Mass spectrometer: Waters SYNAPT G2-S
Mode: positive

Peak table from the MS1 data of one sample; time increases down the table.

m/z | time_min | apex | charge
357.222 | 8.07 | 2.3e2 | -
721.521 | 8.07 | 2.1e2 | -
98.976 | 8.10 | 3.0e2 | -
948.305 | 8.10 | 2.6e2 | -
516.248 | 8.10 | 2.3e2 | -
732.151 | 8.10 | 2.1e2 | -
332.817 | 8.10 | 2.1e2 | -
234.139 | 8.10 | 1.7e2 | -
152.095 | 8.13 | 2.9e2 | -
688.218 | 8.17 | 2.7e2 | -
228.272 | 8.17 | 1.6e2 | -
564.368 | 8.20 | 2.0e2 | -
140.095 | 8.25 | 2.5e2 | -
584.363 | 8.25 | 2.0e2 | -
542.576 | 8.25 | 1.5e2 | -
502.385 | 8.29 | 3.0e2 | -
983.282 | 8.29 | 2.8e2 | -
985.286 | 8.29 | 1.8e2 | -
460.486 | 8.32 | 1.9e2 | -
277.106 | 8.32 | 1.9e2 | -
560.339 | 8.35 | 2.5e2 | -
300.868 | 8.35 | 1.6e2 | -
149.085 | 8.38 | 2.8e2 | -
239.151 | 8.38 | 2.5e2 | -
332.315 | 8.38 | 2.3e2 | -
693.192 | 8.38 | 2.2e2 | -
364.326 | 8.38 | 2.2e2 | -
214.854 | 8.38 | 1.8e2 | -
197.131 | 8.42 | 2.9e2 | -
318.285 | 8.42 | 2.9e2 | -
239.155 | 8.50 | 3.0e2 | -
722.518 | 8.50 | 2.8e2 | -
368.238 | 8.50 | 1.8e2 | -
284.298 | 8.54 | 2.8e2 | -
523.311 | 8.54 | 2.4e2 | -
286.316 | 8.54 | 2.0e2 | -
139.052 | 8.57 | 3.0e2 | -
911.269 | 8.57 | 2.8e2 | -
837.254 | 8.57 | 2.6e2 | -
431.094 | 8.57 | 2.4e2 | -
947.297 | 8.57 | 2.0e2 | -
215.258 | 8.57 | 1.8e2 | -
321.136 | 8.60 | 3.1e2 | -
634.465 | 8.60 | 2.8e2 | -
562.350 | 8.60 | 2.6e2 | -
316.289 | 8.60 | 2.4e2 | -
261.136 | 8.66 | 3.0e2 | -
476.316 | 8.66 | 2.7e2 | -
300.294 | 8.66 | 2.6e2 | -
628.897 | 8.66 | 2.3e2 | -
70.066 | 8.66 | 2.2e2 | -
551.640 | 8.69 | 2.7e2 | -
575.853 | 8.69 | 2.3e2 | -
177.130 | 8.69 | 2.0e2 | -
174.897 | 8.72 | 3.1e2 | -
98.976 | 8.72 | 3.1e2 | -
365.163 | 8.72 | 2.5e2 | -
316.842 | 8.72 | 2.0e2 | -
324.257 | 8.72 | 1.6e2 | -
382.259 | 8.75 | 2.0e2 | -
648.392 | 8.75 | 1.9e2 | -
1133.334 | 8.75 | 1.8e2 | -
445.129 | 8.75 | 1.6e2 | -
201.116 | 8.79 | 2.4e2 | -
332.361 | 8.79 | 2.3e2 | -
911.278 | 8.82 | 2.8e2 | -
516.308 | 8.82 | 1.6e2 | -
817.680 | 8.91 | 2.7e2 | -
136.089 | 8.91 | 2.4e2 | -
357.074 | 8.91 | 2.2e2 | -
132.103 | 8.91 | 1.8e2 | -
608.394 | 8.94 | 3.1e2 | -
277.109 | 8.94 | 3.1e2 | -
191.145 | 8.94 | 2.7e2 | -
694.433 | 8.97 | 2.4e2 | -
100.113 | 8.97 | 2.0e2 | -
604.365 | 8.97 | 1.7e2 | -
767.548 | 8.97 | 1.6e2 | -
415.043 | 9.00 | 3.0e2 | -
537.169 | 9.00 | 2.7e2 | -
516.550 | 9.00 | 2.4e2 | -
202.218 | 9.04 | 2.1e2 | -
679.492 | 9.04 | 2.0e2 | -
161.099 | 9.04 | 1.7e2 | -
83.086 | 9.04 | 1.3e2 | -
584.365 | 9.09 | 2.8e2 | -
217.110 | 9.09 | 2.2e2 | -
845.711 | 9.12 | 2.7e2 | -
170.098 | 9.12 | 2.6e2 | -
211.110 | 9.12 | 2.2e2 | -
560.335 | 9.12 | 2.2e2 | -
383.262 | 9.15 | 1.7e2 | -
215.259 | 9.15 | 1.6e2 | -
859.728 | 9.15 | 1.4e2 | -
432.288 | 9.21 | 3.0e2 | -
634.467 | 9.21 | 2.6e2 | -
163.099 | 9.21 | 1.6e2 | -
269.191 | 9.25 | 2.4e2 | -
985.300 | 9.25 | 2.1e2 | -
547.413 | 9.25 | 2.0e2 | -
430.096 | 9.30 | 2.5e2 | -
122.072 | 9.30 | 2.1e2 | -
453.216 | 9.30 | 1.9e2 | -
97.077 | 9.30 | 1.5e2 | -
59.060 | 9.33 | 2.6e2 | -
284.300 | 9.33 | 1.7e2 | -
149.084 | 9.37 | 2.8e2 | -
382.261 | 9.37 | 2.4e2 | -
178.111 | 9.37 | 1.7e2 | -
140.095 | 9.40 | 2.4e2 | -
402.417 | 9.40 | 1.7e2 | -
324.257 | 9.40 | 1.2e2 | -
1133.339 | 9.40 | 1.1e2 | -
239.153 | 9.43 | 3.1e2 | -
613.191 | 9.49 | 2.8e2 | -
139.099 | 9.49 | 2.3e2 | -
562.350 | 9.52 | 2.9e2 | -
845.718 | 9.52 | 2.7e2 | -
285.338 | 9.52 | 1.6e2 | -
803.671 | 9.52 | 1.6e2 | -
503.112 | 9.55 | 3.1e2 | -
343.301 | 9.55 | 2.8e2 | -
985.290 | 9.55 | 2.3e2 | -
1059.307 | 9.55 | 2.2e2 | -
837.254 | 9.58 | 2.6e2 | -
261.194 | 9.58 | 2.4e2 | -
523.319 | 9.58 | 2.4e2 | -
570.605 | 9.58 | 2.3e2 | -
551.644 | 9.62 | 3.1e2 | -
277.110 | 9.62 | 2.5e2 | -
497.243 | 9.65 | 1.5e2 | -
567.337 | 9.70 | 2.5e2 | -
845.711 | 9.70 | 2.2e2 | -
1058.331 | 9.74 | 2.7e2 | -
452.776 | 9.74 | 2.5e2 | -
457.270 | 9.74 | 2.3e2 | -
693.193 | 9.74 | 1.8e2 | -
100.113 | 9.77 | 2.8e2 | -
476.314 | 9.77 | 2.8e2 | -
286.314 | 9.77 | 2.2e2 | -
231.254 | 9.77 | 2.2e2 | -
831.700 | 9.77 | 2.0e2 | -
843.698 | 9.77 | 1.9e2 | -
611.361 | 9.77 | 1.9e2 | -
269.191 | 9.80 | 3.0e2 | -
679.493 | 9.80 | 2.2e2 | -
948.302 | 9.83 | 2.1e2 | -
503.118 | 9.83 | 1.9e2 | -
453.218 | 9.83 | 1.9e2 | -
441.326 | 9.83 | 1.5e2 | -
127.073 | 9.83 | 1.2e2 | -
539.254 | 9.87 | 1.5e2 | -
202.219 | 9.92 | 2.7e2 | -
736.443 | 9.92 | 1.6e2 | -
606.880 | 9.95 | 2.6e2 | -
214.853 | 9.95 | 2.4e2 | -
357.075 | 9.95 | 2.0e2 | -
347.319 | 9.99 | 2.3e2 | -
388.262 | 10.02 | 2.5e2 | -
460.486 | 10.02 | 2.2e2 | -
283.178 | 10.05 | 3.1e2 | -
1132.333 | 10.05 | 3.0e2 | -
845.718 | 10.05 | 3.0e2 | -
516.547 | 10.05 | 2.7e2 | -
215.260 | 10.05 | 2.3e2 | -
335.347 | 10.05 | 2.1e2 | -
349.335 | 10.05 | 1.9e2 | -
947.307 | 10.05 | 1.7e2 | -
1059.316 | 10.08 | 2.2e2 | -
343.301 | 10.08 | 2.2e2 | -
985.293 | 10.08 | 1.9e2 | -
233.080 | 10.14 | 2.4e2 | -
332.813 | 10.14 | 2.2e2 | -
503.111 | 10.17 | 2.0e2 | -
91.055 | 10.17 | 1.8e2 | -
197.131 | 10.20 | 1.9e2 | -
629.324 | 10.20 | 1.9e2 | -
284.299 | 10.20 | 1.5e2 | -
575.850 | 10.24 | 3.0e2 | -
259.286 | 10.24 | 2.9e2 | -
415.260 | 10.24 | 2.4e2 | -
415.044 | 10.24 | 2.2e2 | -
177.129 | 10.24 | 2.2e2 | -
516.249 | 10.24 | 1.4e2 | -
564.368 | 10.27 | 2.7e2 | -
457.277 | 10.27 | 2.1e2 | -
635.468 | 10.27 | 1.8e2 | -
149.084 | 10.32 | 2.7e2 | -
458.356 | 10.32 | 2.5e2 | -
560.333 | 10.32 | 2.2e2 | -
138.105 | 10.32 | 1.6e2 | -
171.152 | 10.35 | 2.7e2 | -
693.191 | 10.39 | 2.8e2 | -
652.422 | 10.39 | 2.5e2 | -
100.112 | 10.42 | 3.1e2 | -
138.057 | 10.42 | 2.9e2 | -
547.332 | 10.42 | 1.9e2 | -
388.258 | 10.42 | 1.7e2 | -
613.193 | 10.45 | 3.0e2 | -
163.099 | 10.45 | 2.9e2 | -
